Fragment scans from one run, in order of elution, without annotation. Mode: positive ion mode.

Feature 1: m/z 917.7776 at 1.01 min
<pre>
226.949 = 35
503.244 = 18
521.254 = 33
531.237 = 26
537.221 = 18
552.272 = 57
559.229 = 26
560.233 = 26
565.240 = 39
566.244 = 18
577.280 = 35
579.260 = 100
580.263 = 58
591.258 = 89
592.261 = 45
593.274 = 22
606.246 = 31
607.249 = 47
608.260 = 17
637.303 = 35
638.302 = 23
639.278 = 62
640.288 = 26
799.552 = 19
870.549 = 17
885.555 = 42
886.561 = 27
915.599 = 84
</pre>

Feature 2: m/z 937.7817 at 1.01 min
<pre>
158.961 = 29
226.952 = 48
227.965 = 18
277.176 = 17
424.906 = 13
430.911 = 26
441.308 = 14
447.992 = 13
494.914 = 15
537.224 = 100
538.225 = 55
541.225 = 18
541.262 = 15
542.212 = 13
553.212 = 17
581.218 = 27
585.253 = 13
613.243 = 75
614.242 = 56
615.244 = 16
629.234 = 33
634.871 = 19
659.286 = 76
660.272 = 18
662.310 = 13
702.867 = 21
703.740 = 14
917.872 = 14
</pre>

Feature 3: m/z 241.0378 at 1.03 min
<pre>
134.975 = 10
144.989 = 4
162.973 = 100
180.983 = 34
190.966 = 4
195.033 = 4
205.040 = 5
207.146 = 5
208.954 = 5
</pre>

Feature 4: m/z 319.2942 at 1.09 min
<pre>
131.967 = 4
136.993 = 5
146.188 = 6
161.097 = 5
161.964 = 4
162.973 = 100
163.012 = 5
164.969 = 10
165.066 = 5
166.968 = 5
170.970 = 5
177.005 = 5
178.967 = 4
180.984 = 23
181.987 = 7
198.987 = 4
208.071 = 4
220.003 = 7
240.987 = 57
241.078 = 5
241.988 = 13
242.984 = 12
243.985 = 4
260.175 = 6
261.001 = 5
</pre>

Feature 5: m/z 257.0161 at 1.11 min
<pre>
54.992 = 5
101.945 = 5
133.908 = 6
134.953 = 39
135.960 = 9
140.117 = 6
143.056 = 5
149.941 = 8
152.963 = 5
166.923 = 6
171.992 = 5
176.946 = 11
178.911 = 6
178.945 = 100
179.068 = 5
179.959 = 6
180.942 = 7
181.121 = 7
194.121 = 5
194.956 = 9
196.176 = 7
196.954 = 10
198.951 = 6
207.173 = 9
212.969 = 7
218.915 = 5
230.050 = 6
243.948 = 5
</pre>

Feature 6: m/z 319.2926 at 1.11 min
<pre>
101.949 = 4
120.865 = 5
140.068 = 4
162.973 = 100
163.976 = 7
164.965 = 7
170.968 = 4
180.982 = 20
188.955 = 4
198.998 = 4
200.969 = 5
240.987 = 60
241.990 = 6
242.982 = 10
258.995 = 7
261.001 = 4
279.189 = 6
285.226 = 5
287.057 = 4
</pre>

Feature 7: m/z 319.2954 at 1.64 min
<pre>
101.949 = 8
126.944 = 8
134.952 = 6
144.874 = 6
145.104 = 6
147.954 = 9
160.122 = 6
162.972 = 100
163.976 = 15
164.976 = 12
180.982 = 37
189.139 = 6
198.995 = 7
202.071 = 6
236.963 = 6
239.158 = 6
240.987 = 73
241.160 = 6
241.992 = 8
242.977 = 12
243.052 = 7
243.955 = 9
244.976 = 8
245.129 = 7
255.206 = 7
258.991 = 7
280.881 = 8
317.218 = 6
</pre>

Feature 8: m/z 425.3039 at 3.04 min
<pre>
74.873 = 68
133.068 = 63
133.980 = 60
135.892 = 74
147.002 = 78
212.949 = 69
214.879 = 57
218.070 = 83
232.904 = 65
268.949 = 55
271.137 = 58
280.909 = 69
288.919 = 52
296.197 = 57
300.960 = 68
302.837 = 77
303.967 = 58
311.096 = 75
313.005 = 63
346.982 = 100
348.161 = 60
351.060 = 68
351.709 = 55
362.884 = 77
384.041 = 80
406.779 = 55
410.315 = 63
</pre>

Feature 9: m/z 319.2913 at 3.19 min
<pre>
107.147 = 11
124.009 = 6
162.972 = 100
163.974 = 13
164.974 = 13
166.965 = 6
170.021 = 6
180.983 = 22
185.111 = 7
197.904 = 7
207.132 = 7
231.198 = 7
240.987 = 56
242.985 = 13
259.002 = 13
274.952 = 10
297.926 = 6
301.247 = 7
303.087 = 8
308.897 = 8
310.897 = 7
</pre>

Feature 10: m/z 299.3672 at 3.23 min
<pre>
183.172 = 4
240.231 = 100
241.234 = 14
242.239 = 4
</pre>

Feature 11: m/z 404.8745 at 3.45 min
<pre>
134.975 = 61
146.995 = 55
155.099 = 75
249.040 = 55
283.199 = 63
320.219 = 55
320.710 = 100
324.940 = 73
326.215 = 73
329.187 = 63
329.237 = 55
329.870 = 55
339.220 = 57
357.003 = 55
401.707 = 54
403.212 = 66
</pre>

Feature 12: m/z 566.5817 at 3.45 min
<pre>
204.888 = 68
214.247 = 100
216.200 = 61
226.946 = 80
252.718 = 82
257.081 = 58
272.243 = 54
297.024 = 62
334.348 = 69
344.322 = 52
346.882 = 54
348.809 = 51
349.813 = 49
362.927 = 68
396.262 = 59
400.289 = 69
414.474 = 61
430.863 = 56
449.997 = 56
454.042 = 52
489.007 = 49
491.978 = 58
521.018 = 61
562.101 = 75
</pre>

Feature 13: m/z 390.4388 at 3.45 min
<pre>
121.066 = 52
149.020 = 40
167.031 = 40
186.922 = 33
204.808 = 32
212.230 = 36
214.248 = 100
220.150 = 33
222.175 = 36
230.204 = 44
232.960 = 42
258.237 = 41
270.139 = 32
284.299 = 40
286.277 = 37
288.248 = 42
291.950 = 41
310.270 = 34
310.904 = 53
310.968 = 52
316.275 = 37
351.232 = 32
</pre>

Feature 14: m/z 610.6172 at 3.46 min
<pre>
218.933 = 100
263.867 = 71
294.232 = 83
339.858 = 81
368.830 = 69
424.251 = 71
424.833 = 73
442.294 = 81
472.891 = 69
514.791 = 67
530.499 = 83
</pre>

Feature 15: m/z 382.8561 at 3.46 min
<pre>
133.084 = 79
187.058 = 85
208.993 = 79
228.941 = 73
240.989 = 77
244.894 = 79
267.265 = 83
271.151 = 71
301.893 = 100
305.142 = 67
308.974 = 71
317.862 = 94
321.838 = 75
344.079 = 92
370.755 = 83
381.332 = 96
</pre>

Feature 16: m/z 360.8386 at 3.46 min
<pre>
134.982 = 65
204.939 = 60
222.166 = 54
226.947 = 100
236.916 = 57
251.152 = 45
318.171 = 44
328.180 = 48
349.768 = 49
</pre>

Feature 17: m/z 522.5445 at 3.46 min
<pre>
116.104 = 68
174.080 = 59
193.047 = 55
214.252 = 71
214.984 = 73
354.249 = 70
355.309 = 55
367.876 = 64
385.986 = 61
422.829 = 58
438.884 = 73
452.784 = 53
465.159 = 65
465.894 = 64
483.115 = 59
483.181 = 59
519.252 = 73
519.311 = 61
519.538 = 56
520.332 = 100
</pre>

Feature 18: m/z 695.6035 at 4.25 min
<pre>
133.985 = 96
135.003 = 93
176.012 = 87
219.082 = 78
226.949 = 83
327.153 = 85
384.875 = 85
411.852 = 80
414.886 = 78
488.781 = 91
492.872 = 83
496.462 = 85
539.653 = 78
539.769 = 85
600.296 = 80
650.565 = 96
653.807 = 100
</pre>

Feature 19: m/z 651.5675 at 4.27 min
<pre>
142.936 = 89
190.115 = 79
226.956 = 75
265.955 = 79
282.908 = 68
320.225 = 100
382.922 = 81
421.242 = 100
437.192 = 70
498.886 = 83
526.879 = 70
529.816 = 72
535.768 = 70
545.829 = 70
611.007 = 66
622.795 = 70
630.321 = 77
631.311 = 72
631.451 = 79
647.883 = 85
651.559 = 75
</pre>

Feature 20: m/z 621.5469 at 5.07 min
<pre>
136.975 = 86
216.917 = 75
344.134 = 68
350.886 = 98
371.867 = 97
414.872 = 61
423.812 = 75
429.843 = 61
442.117 = 85
452.750 = 66
460.886 = 63
468.871 = 59
494.063 = 59
503.458 = 73
504.888 = 68
550.210 = 63
557.873 = 66
558.827 = 100
561.908 = 69
574.807 = 64
578.190 = 88
580.585 = 86
595.840 = 69
612.648 = 75
616.145 = 61
618.637 = 66
</pre>

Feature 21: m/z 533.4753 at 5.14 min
<pre>
191.998 = 95
285.176 = 58
308.908 = 62
316.824 = 61
352.861 = 80
363.857 = 55
375.846 = 55
419.249 = 66
422.879 = 84
465.216 = 67
468.945 = 78
490.840 = 100
495.095 = 61
511.186 = 55
514.787 = 64
529.900 = 92
</pre>

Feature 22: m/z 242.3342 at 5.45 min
<pre>
58.903 = 27
78.889 = 19
93.082 = 19
125.094 = 23
130.004 = 21
135.113 = 26
148.016 = 25
162.973 = 100
163.975 = 21
164.967 = 44
168.818 = 36
169.898 = 25
175.946 = 28
179.093 = 26
180.982 = 79
192.134 = 27
196.051 = 29
196.949 = 21
198.993 = 21
205.120 = 26
210.149 = 24
217.051 = 31
219.064 = 24
</pre>

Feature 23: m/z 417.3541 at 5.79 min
<pre>
119.085 = 46
133.088 = 72
134.086 = 63
166.089 = 62
174.026 = 75
188.101 = 69
203.981 = 57
272.881 = 46
288.923 = 63
305.953 = 58
329.182 = 100
333.146 = 47
339.287 = 53
341.273 = 47
344.922 = 48
348.958 = 64
350.889 = 72
370.231 = 67
371.220 = 48
380.945 = 64
402.199 = 54
406.280 = 49
413.266 = 54
414.256 = 70
414.751 = 53
415.251 = 58
415.284 = 67
415.818 = 64
</pre>

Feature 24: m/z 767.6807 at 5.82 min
<pre>
107.965 = 62
184.064 = 64
386.859 = 66
404.901 = 79
424.915 = 76
430.913 = 69
431.917 = 64
494.816 = 60
596.792 = 64
599.762 = 62
606.819 = 84
620.752 = 64
623.248 = 72
688.794 = 76
693.204 = 72
697.049 = 67
765.777 = 100
</pre>

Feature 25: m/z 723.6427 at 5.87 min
<pre>
127.114 = 52
226.951 = 100
268.957 = 40
350.879 = 39
361.254 = 53
380.824 = 58
383.282 = 47
430.174 = 44
442.297 = 48
453.118 = 42
454.857 = 48
475.799 = 46
480.948 = 53
530.885 = 42
553.776 = 48
560.880 = 45
565.025 = 44
569.836 = 41
599.250 = 44
604.733 = 42
635.730 = 40
635.800 = 39
645.182 = 45
650.698 = 40
652.710 = 60
658.994 = 43
669.178 = 46
687.077 = 59
</pre>

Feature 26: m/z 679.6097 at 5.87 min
<pre>
226.950 = 93
441.273 = 95
545.816 = 100
546.877 = 93
618.265 = 93
</pre>

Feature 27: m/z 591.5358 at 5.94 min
<pre>
226.962 = 100
233.034 = 74
247.076 = 86
263.131 = 68
291.186 = 61
305.911 = 70
328.037 = 91
414.167 = 61
431.235 = 75
458.779 = 61
493.803 = 68
524.950 = 79
537.277 = 63
556.811 = 95
575.828 = 63
589.262 = 61
589.847 = 75
590.001 = 70
</pre>

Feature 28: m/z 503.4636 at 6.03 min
<pre>
177.106 = 80
207.140 = 75
245.079 = 75
266.964 = 61
281.923 = 61
288.916 = 57
308.220 = 59
315.138 = 71
331.159 = 100
341.119 = 64
351.293 = 62
355.209 = 67
362.886 = 74
368.900 = 59
392.899 = 74
402.870 = 59
417.792 = 66
420.987 = 64
422.148 = 77
436.970 = 71
439.148 = 59
443.165 = 92
444.142 = 67
469.023 = 75
485.108 = 69
489.043 = 72
501.265 = 93
501.331 = 80
</pre>

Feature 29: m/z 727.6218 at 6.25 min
<pre>
128.953 = 48
158.973 = 59
226.951 = 100
264.268 = 65
301.168 = 66
420.859 = 46
437.164 = 54
446.811 = 45
474.996 = 43
503.832 = 79
526.989 = 56
551.857 = 46
564.863 = 44
587.393 = 62
592.763 = 55
594.979 = 45
618.883 = 43
630.766 = 59
638.969 = 57
641.950 = 45
645.778 = 46
651.804 = 43
662.415 = 77
680.716 = 57
682.919 = 49
725.488 = 45
</pre>

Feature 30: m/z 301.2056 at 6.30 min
<pre>
131.095 = 16
159.920 = 14
162.973 = 12
172.128 = 12
202.016 = 16
235.098 = 13
236.920 = 14
240.980 = 14
248.979 = 12
251.955 = 15
254.250 = 15
258.281 = 15
260.276 = 13
269.310 = 13
274.102 = 15
279.938 = 13
299.195 = 100
299.351 = 17
301.208 = 26
</pre>

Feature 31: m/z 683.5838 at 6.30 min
<pre>
158.959 = 78
243.213 = 83
274.181 = 80
290.836 = 76
294.940 = 70
299.190 = 83
353.052 = 76
354.883 = 98
375.137 = 70
398.921 = 76
409.265 = 76
419.225 = 100
496.765 = 72
550.840 = 72
584.826 = 70
597.327 = 78
612.558 = 67
619.810 = 70
620.737 = 74
625.580 = 68
629.683 = 65
640.248 = 96
642.718 = 80
657.442 = 76
663.933 = 93
680.481 = 78
</pre>

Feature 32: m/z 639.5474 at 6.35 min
<pre>
299.203 = 100
307.183 = 59
317.111 = 67
335.842 = 57
361.863 = 66
365.118 = 60
392.197 = 54
402.801 = 53
435.174 = 50
438.843 = 56
457.207 = 54
502.918 = 59
507.866 = 50
513.280 = 70
513.654 = 60
515.807 = 59
534.844 = 63
546.816 = 50
553.295 = 59
559.951 = 70
563.186 = 73
569.129 = 61
570.112 = 46
573.033 = 56
575.985 = 53
605.227 = 50
615.321 = 54
636.432 = 51
</pre>

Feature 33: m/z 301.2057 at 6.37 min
<pre>
162.967 = 16
180.991 = 16
188.917 = 7
193.097 = 9
198.107 = 8
219.119 = 10
220.931 = 9
223.944 = 8
233.137 = 6
240.988 = 11
245.119 = 9
257.104 = 7
257.739 = 8
258.277 = 5
275.990 = 7
299.195 = 100
</pre>

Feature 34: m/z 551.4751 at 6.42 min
<pre>
111.043 = 47
155.068 = 88
156.071 = 38
186.086 = 31
204.044 = 35
220.940 = 37
263.154 = 37
300.902 = 31
301.172 = 32
331.172 = 42
357.172 = 34
380.866 = 32
431.954 = 43
465.254 = 100
466.246 = 36
476.932 = 30
490.707 = 34
</pre>

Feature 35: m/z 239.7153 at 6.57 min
<pre>
123.117 = 21
126.950 = 16
135.053 = 20
149.125 = 18
154.110 = 17
162.972 = 100
165.101 = 39
170.010 = 19
177.098 = 21
180.983 = 17
181.088 = 21
182.082 = 21
186.964 = 20
188.094 = 17
188.997 = 18
189.095 = 20
197.025 = 17
199.994 = 16
203.110 = 23
204.115 = 49
204.138 = 16
209.135 = 20
213.184 = 15
218.127 = 37
218.981 = 20
225.143 = 84
226.142 = 17
</pre>

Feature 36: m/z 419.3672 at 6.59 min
<pre>
127.031 = 83
135.051 = 62
149.018 = 85
169.113 = 58
171.056 = 100
190.906 = 78
193.925 = 65
194.871 = 62
205.143 = 62
220.917 = 83
220.938 = 70
221.050 = 58
225.146 = 58
257.736 = 65
270.978 = 68
308.881 = 60
310.061 = 77
312.902 = 72
313.198 = 92
320.028 = 87
320.159 = 72
341.104 = 77
349.174 = 65
350.898 = 60
354.913 = 85
358.073 = 65
361.178 = 78
416.374 = 77
</pre>

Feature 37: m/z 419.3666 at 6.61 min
<pre>
75.998 = 75
128.051 = 92
158.928 = 85
211.099 = 100
214.916 = 83
216.922 = 79
217.065 = 68
230.054 = 77
293.136 = 74
297.262 = 75
321.303 = 68
339.870 = 72
345.880 = 94
350.906 = 68
354.886 = 77
357.930 = 66
361.916 = 75
365.856 = 98
372.840 = 96
376.217 = 81
390.846 = 66
398.484 = 77
416.252 = 68
416.373 = 68
417.219 = 92
</pre>

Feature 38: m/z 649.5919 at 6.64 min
<pre>
177.077 = 58
225.048 = 58
226.950 = 100
242.921 = 59
249.152 = 55
269.954 = 63
271.057 = 54
288.919 = 58
314.170 = 54
318.925 = 59
338.960 = 69
356.910 = 58
385.192 = 56
424.836 = 56
428.842 = 58
494.936 = 65
499.920 = 56
509.788 = 62
510.300 = 70
514.914 = 55
530.280 = 66
533.792 = 62
583.115 = 66
583.816 = 63
628.052 = 61
633.074 = 56
633.340 = 55
646.503 = 59
</pre>

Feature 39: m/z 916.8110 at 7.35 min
<pre>
174.946 = 61
218.095 = 55
226.950 = 62
231.051 = 59
351.168 = 61
385.184 = 74
426.227 = 94
565.831 = 67
565.964 = 61
590.243 = 39
592.262 = 58
640.743 = 100
657.984 = 68
740.753 = 61
748.725 = 61
778.901 = 61
789.969 = 55
814.265 = 83
824.712 = 56
824.890 = 58
847.562 = 53
873.132 = 58
</pre>

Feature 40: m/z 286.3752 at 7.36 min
<pre>
90.977 = 19
107.964 = 19
113.078 = 16
135.116 = 15
170.119 = 21
181.977 = 15
183.136 = 16
197.022 = 15
220.930 = 30
233.006 = 15
243.222 = 16
243.979 = 16
252.156 = 16
260.902 = 21
266.171 = 14
268.256 = 16
268.293 = 45
274.092 = 20
275.246 = 14
284.259 = 15
284.288 = 44
284.328 = 100
</pre>

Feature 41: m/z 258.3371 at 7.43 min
<pre>
129.090 = 87
138.065 = 87
158.064 = 100
158.928 = 75
166.018 = 65
179.961 = 80
182.911 = 78
196.138 = 75
197.020 = 89
215.044 = 69
223.076 = 89
234.029 = 91
256.260 = 80
</pre>

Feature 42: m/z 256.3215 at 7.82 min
<pre>
102.089 = 100
102.142 = 79
112.084 = 63
116.108 = 52
120.985 = 62
130.120 = 59
141.088 = 49
144.032 = 61
158.154 = 66
158.911 = 82
177.165 = 70
185.983 = 61
189.157 = 62
191.996 = 59
197.028 = 52
200.199 = 73
204.004 = 61
211.163 = 56
213.916 = 54
216.951 = 56
233.110 = 49
240.252 = 58
250.933 = 73
</pre>

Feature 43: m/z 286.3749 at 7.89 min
<pre>
50.077 = 39
102.998 = 25
127.146 = 25
129.984 = 42
158.109 = 25
161.989 = 27
190.933 = 36
193.059 = 34
220.942 = 40
235.266 = 29
248.251 = 31
270.150 = 43
284.298 = 100
284.332 = 42
</pre>

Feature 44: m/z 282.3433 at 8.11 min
<pre>
58.044 = 31
93.083 = 29
95.086 = 30
97.065 = 39
97.103 = 31
109.113 = 29
111.113 = 55
114.088 = 30
119.086 = 32
121.099 = 37
125.128 = 31
129.108 = 30
135.120 = 58
149.129 = 29
150.038 = 41
158.077 = 32
163.150 = 32
170.152 = 43
178.169 = 32
181.131 = 36
183.169 = 34
194.009 = 32
202.897 = 35
207.100 = 32
217.194 = 34
247.237 = 100
265.255 = 74
274.175 = 36
</pre>

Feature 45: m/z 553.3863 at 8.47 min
<pre>
162.036 = 100
220.931 = 79
226.955 = 60
227.957 = 81
258.905 = 83
263.156 = 71
284.906 = 72
294.948 = 76
328.893 = 76
347.092 = 72
350.884 = 81
398.016 = 72
414.792 = 67
418.876 = 79
439.202 = 67
467.102 = 64
475.773 = 69
478.812 = 71
483.807 = 90
487.121 = 91
516.115 = 62
518.359 = 69
535.341 = 69
536.493 = 88
550.652 = 78
551.147 = 66
551.319 = 72
551.825 = 72
</pre>

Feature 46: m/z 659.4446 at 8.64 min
<pre>
220.936 = 36
221.120 = 32
226.247 = 40
226.946 = 100
258.902 = 43
282.128 = 38
293.003 = 40
294.941 = 40
301.142 = 33
314.841 = 40
315.866 = 45
398.885 = 36
455.192 = 35
466.727 = 33
521.417 = 35
549.904 = 49
562.854 = 37
604.339 = 46
607.769 = 32
628.403 = 34
638.852 = 34
639.818 = 35
645.857 = 43
656.538 = 62
657.371 = 70
657.485 = 37
</pre>

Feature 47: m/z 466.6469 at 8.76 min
<pre>
90.974 = 78
207.958 = 65
217.142 = 67
246.111 = 72
254.965 = 75
262.919 = 62
270.314 = 67
270.975 = 73
307.866 = 75
327.928 = 65
332.956 = 62
346.938 = 65
366.137 = 80
371.168 = 55
375.872 = 62
384.256 = 92
430.775 = 68
431.271 = 60
453.171 = 77
463.320 = 80
464.287 = 62
464.323 = 43
464.788 = 100
</pre>

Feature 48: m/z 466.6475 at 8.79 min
<pre>
161.847 = 88
172.066 = 72
206.087 = 100
215.257 = 62
242.283 = 90
262.924 = 69
265.963 = 62
327.974 = 65
330.919 = 69
332.941 = 83
333.937 = 84
334.264 = 65
340.679 = 62
350.877 = 71
353.288 = 91
354.277 = 90
371.720 = 69
409.267 = 62
420.820 = 71
426.238 = 69
460.447 = 88
464.173 = 86
464.241 = 50
464.903 = 60
</pre>

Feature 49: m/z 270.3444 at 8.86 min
<pre>
122.056 = 52
135.056 = 63
140.102 = 66
158.960 = 60
171.107 = 56
185.083 = 58
204.075 = 51
209.195 = 51
223.167 = 100
223.212 = 69
227.231 = 59
228.231 = 51
255.151 = 74
260.146 = 77
268.258 = 63
</pre>

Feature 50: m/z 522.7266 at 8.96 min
<pre>
226.949 = 100
270.312 = 92
272.778 = 86
305.986 = 76
360.892 = 84
443.160 = 82
455.315 = 82
457.062 = 82
480.324 = 74
520.590 = 90
</pre>

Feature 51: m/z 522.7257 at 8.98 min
<pre>
213.840 = 81
260.805 = 100
270.314 = 57
271.311 = 68
320.873 = 68
335.859 = 91
337.271 = 74
371.179 = 77
</pre>

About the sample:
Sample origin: Cyanobacteria
MS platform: maXis
Study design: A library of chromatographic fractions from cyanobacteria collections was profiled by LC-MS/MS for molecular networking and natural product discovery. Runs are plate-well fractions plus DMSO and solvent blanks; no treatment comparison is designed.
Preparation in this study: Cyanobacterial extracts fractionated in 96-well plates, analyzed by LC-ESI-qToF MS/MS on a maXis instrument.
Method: LC-ESI-qToF MS/MS, maXis
Study: Cyanobacteria
Accession: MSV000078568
